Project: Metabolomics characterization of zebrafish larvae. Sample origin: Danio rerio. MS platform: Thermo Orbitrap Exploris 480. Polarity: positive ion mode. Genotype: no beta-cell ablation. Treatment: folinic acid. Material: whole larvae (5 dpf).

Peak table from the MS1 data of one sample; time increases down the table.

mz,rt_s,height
179.040,229,1.7e5
484.436,229,1.4e5
340.047,229,1.2e5
94.841,229,1.1e5
508.457,229,1.1e5
548.334,229,8.2e4
721.055,230,1.1e5
82.053,231,4.6e5
496.377,231,2.8e5
499.349,231,2.8e5
508.377,231,1.4e5
496.278,231,1.3e5
506.324,231,1.2e5
574.317,231,1.2e5
338.050,231,1.6e5
712.068,231,1.5e5
480.343,231,1.1e5
872.077,231,8.1e4
478.328,231,8.0e4
552.061,231,7.8e4
285.047,232,7.4e4
495.328,233,2.2e5
216.123,233,1.8e5
182.081,233,1.5e5
510.391,233,1.5e5
212.092,233,1.5e5
500.277,233,1.4e5
492.308,233,7.3e4
478.293,235,1.8e5
222.112,235,1.3e5
334.059,235,9.1e4
171.121,235,8.9e4
341.305,236,1.4e5
345.087,237,5.8e5
606.450,237,5.5e5
188.128,237,5.0e5
94.729,237,4.2e5
504.306,237,3.4e5
580.434,237,2.6e5
94.841,237,2.2e5
255.106,237,1.9e5
464.314,237,1.5e5
362.242,237,1.0e5
236.092,237,9.3e4
538.423,237,9.2e4
87.625,237,8.8e4
322.249,237,7.1e4
463.128,238,2.0e5
222.111,238,1.6e5
385.318,238,1.5e5
214.082,238,8.6e4
840.551,238,8.6e4
121.040,238,1.6e5
280.152,238,7.1e4
151.061,239,9.7e4
476.275,239,9.2e4
267.156,240,3.3e5
252.073,240,5.4e5
165.064,240,4.5e5
223.096,240,4.0e5
202.180,240,2.0e5
580.361,240,1.6e5
252.109,240,1.2e5
826.593,240,1.1e5
314.119,240,1.1e5
311.110,240,9.7e4
852.469,240,9.4e4
253.141,240,9.1e4
94.727,240,8.1e4
245.084,240,7.8e4
313.274,240,7.6e4
169.069,240,7.4e4
341.263,241,6.3e5
150.055,241,3.0e5
234.062,241,2.7e5
358.113,241,1.9e5
260.054,241,1.6e5
87.625,241,1.2e5
875.539,241,1.0e5
468.343,241,1.0e5
852.447,241,9.5e4
206.067,241,8.6e4
166.072,241,7.7e4
330.060,241,7.4e4
242.065,241,7.3e4
101.071,242,3.2e5
145.097,242,1.4e5
110.071,242,7.0e4
97.620,242,1.3e5
244.081,243,7.1e5
276.146,243,1.5e5
440.314,243,1.2e5
736.527,243,1.1e5
233.149,243,9.6e4
364.100,243,9.4e4
852.596,244,3.0e5
243.134,244,1.5e5
874.536,244,1.4e5
316.065,244,1.1e5
169.043,244,7.1e5
302.086,244,1.3e5
420.405,244,1.1e5
196.104,244,1.0e5
87.625,244,9.3e4
97.731,244,8.6e4
726.507,244,8.2e4
853.603,246,1.1e5
512.371,247,2.6e5
194.097,249,1.8e5
87.625,249,8.7e4
513.375,249,7.3e4
145.097,250,1.1e5
92.948,250,1.0e5
197.096,251,1.2e5
403.378,251,9.4e4
752.522,253,4.1e5
702.214,253,6.5e5
261.127,253,3.6e5
498.402,253,8.4e4
89.396,253,8.1e4
407.118,255,1.4e5
97.620,256,5.9e5
675.544,256,3.9e5
97.731,256,3.2e5
866.570,256,2.7e5
470.370,256,2.2e5
763.547,256,2.1e5
92.948,256,2.0e5
750.541,256,1.8e5
786.507,256,1.7e5
475.326,256,1.5e5
97.618,256,1.3e5
93.059,256,1.1e5
784.549,256,1.1e5
87.625,256,1.0e5
858.505,256,1.0e5
424.145,256,8.7e4
690.513,256,8.2e4
97.843,256,8.0e4
680.480,256,7.3e4
824.523,256,6.9e4
703.215,257,4.2e5
704.213,257,3.5e5
262.130,258,9.5e4
751.545,262,9.1e4
180.088,263,3.2e5
82.053,263,4.7e5
762.544,265,4.6e5
89.396,265,1.8e5
92.948,265,1.5e5
224.057,265,1.1e5
193.059,265,1.1e5
532.173,265,9.5e4
296.070,265,8.0e4
501.860,265,7.7e4
94.953,265,7.4e4
258.060,265,4.3e5
334.055,265,4.2e5
614.175,265,8.8e4
74.025,265,7.5e4
296.077,267,2.3e5
296.107,268,7.1e5
236.065,268,3.6e5
101.071,268,2.6e5
209.086,268,9.4e4
140.082,268,7.7e4
118.061,270,9.7e4
177.048,270,8.3e4
86.729,271,7.4e4
801.553,272,7.7e4
254.088,274,5.0e5
846.564,274,1.0e5
237.075,274,7.4e5
190.180,274,6.9e5
531.170,274,3.6e5
613.173,274,3.2e5
85.076,274,2.9e5
89.396,274,2.8e5
332.331,274,2.2e5
210.062,274,1.3e5
788.565,274,1.0e5
74.025,274,1.0e5
277.104,274,9.8e4
608.465,274,8.5e4
98.071,274,8.0e4
94.953,274,7.8e4
87.625,274,6.9e4
313.126,275,7.1e5
713.560,275,5.4e5
728.523,275,1.2e5
812.520,276,3.8e5
327.141,276,3.3e5
174.149,276,1.2e5
153.084,276,9.7e4
606.370,276,8.4e4
298.115,276,7.2e4
370.099,277,9.2e4
124.087,278,2.0e5
191.048,278,2.8e5
701.560,278,9.2e4
634.481,278,8.8e4
93.059,278,7.8e4
87.625,278,7.2e4
735.580,278,7.1e4
762.506,279,2.9e5
738.544,279,7.6e4
82.053,280,4.8e5
714.564,280,2.1e5
92.286,280,1.4e5
74.096,280,2.5e5
192.052,280,8.1e4
198.059,281,2.7e5
341.157,281,2.1e5
86.729,281,1.3e5
89.507,281,1.3e5
265.076,281,9.5e4
274.176,281,7.7e4
116.071,283,1.1e5
211.095,284,1.5e5
236.058,284,9.1e4
92.398,286,1.0e5
86.729,287,1.3e5
274.274,287,1.1e5
92.398,289,1.5e5
816.553,290,2.6e5
523.372,290,1.0e5
354.152,290,7.7e4
86.729,291,1.7e5
322.097,291,8.0e4
86.840,291,7.4e4
842.567,292,6.8e4
334.125,294,2.7e5
89.620,294,2.0e5
178.107,294,1.9e5
174.112,294,1.7e5
240.109,294,1.7e5
202.107,294,1.4e5
496.304,294,9.8e4
196.047,294,9.1e4
545.385,294,7.4e4
873.584,295,1.3e5
817.557,295,1.2e5
292.263,295,1.1e5
97.844,295,7.1e4
766.537,295,6.8e5
310.274,295,6.5e5
92.286,295,5.7e5
326.075,295,5.7e5
351.112,295,5.1e5
839.541,295,4.5e5
689.559,295,4.2e5
143.081,295,3.2e5
704.523,295,3.2e5
92.398,295,2.8e5
265.155,295,2.7e5
295.165,295,2.1e5
161.092,295,1.9e5
678.507,295,1.9e5
734.577,295,1.7e5
156.102,295,1.6e5
270.106,295,1.6e5
247.210,295,1.4e5
86.840,295,1.4e5
92.284,295,1.3e5
235.119,295,1.3e5
89.731,295,1.3e5
501.359,295,1.1e5
663.454,295,1.0e5
87.625,295,9.8e4
230.140,295,9.7e4
650.396,295,9.6e4
618.458,295,9.4e4
78.176,295,9.4e4
415.291,295,8.7e4
720.526,295,8.5e4
129.066,295,7.9e4
80.177,295,7.6e4
174.022,295,7.5e4
156.049,295,7.3e4
246.243,295,7.0e4
364.142,295,7.0e4
165.065,295,7.0e4
494.350,295,6.9e4
286.201,296,6.9e4
302.086,297,7.6e4
89.731,299,1.2e5
101.071,301,2.5e5
99.055,301,7.7e4
246.189,302,2.6e5
872.580,302,2.0e5
742.539,302,1.3e5
518.317,302,7.8e4
87.625,302,7.2e4
508.366,302,7.0e4
166.072,303,3.0e5
718.583,303,1.7e5
78.176,303,1.3e5
705.527,303,1.2e5
340.173,304,5.0e5
304.102,304,3.5e5
259.220,304,2.1e5
429.217,304,1.7e5
298.096,304,1.5e5
326.146,304,1.3e5
170.129,304,9.9e4
282.191,304,7.0e4
765.563,304,2.7e5
239.248,304,9.9e4
540.331,304,9.6e4
562.343,308,9.6e4
137.037,308,9.2e4
300.290,309,2.9e5
282.279,309,1.6e5
838.598,309,7.1e4
282.103,310,1.5e5
168.088,310,9.9e4
175.002,311,1.6e5
168.033,312,4.1e5
78.176,312,1.8e5
145.067,312,8.8e4
138.043,312,4.6e5
145.060,312,2.5e5
291.107,312,7.4e4
319.246,312,6.9e4
137.039,315,2.6e5
182.104,315,1.6e5
82.053,315,4.3e5
272.101,315,1.3e5
584.356,315,1.2e5
281.086,317,1.1e5
144.050,317,7.5e4
137.040,317,1.5e5
145.053,318,7.0e5
144.044,318,1.9e5
182.048,318,1.7e5
291.094,318,1.4e5
202.144,318,1.0e5
78.287,318,7.7e4
80.037,319,2.1e5
137.051,319,4.1e5
606.369,321,1.1e5
650.396,321,1.0e5
78.287,321,1.0e5
327.141,321,9.9e4
193.060,321,7.9e4
735.603,321,7.4e4
237.075,321,5.6e5
764.559,321,5.5e5
316.223,321,2.4e5
334.055,321,1.7e5
716.523,321,1.5e5
768.552,321,1.5e5
591.191,321,1.0e5
628.383,321,9.9e4
752.559,321,9.1e4
662.485,321,8.9e4
432.138,321,8.8e4
584.859,321,7.7e4
618.458,321,7.3e4
727.575,322,9.8e4
85.076,323,5.7e5
137.053,323,1.8e5
734.541,324,7.6e4
298.105,324,7.3e4
650.897,324,7.2e4
372.116,325,1.4e5
814.537,325,1.2e5
89.842,325,8.5e4
182.067,325,8.0e4
304.300,325,7.3e4
396.114,325,6.9e4
263.143,326,3.1e5
555.167,326,1.5e5
92.286,326,1.3e5
86.096,326,6.9e4
374.132,327,1.5e5
79.029,327,1.3e5
883.604,327,1.1e5
180.052,327,8.0e4
82.053,328,5.8e5
86.840,328,5.7e5
731.542,328,4.2e5
78.176,328,3.0e5
802.535,328,2.5e5
858.594,328,2.0e5
288.142,328,1.4e5
78.287,328,1.3e5
720.524,328,9.5e4
304.102,328,8.3e4
238.068,329,1.7e5
277.104,329,8.4e4
267.172,329,8.0e4
815.541,329,7.5e4
221.080,329,7.4e4
632.473,329,7.2e4
533.185,331,5.7e5
283.123,331,5.4e5
261.079,331,4.0e5
86.727,331,2.4e5
236.090,331,2.3e5
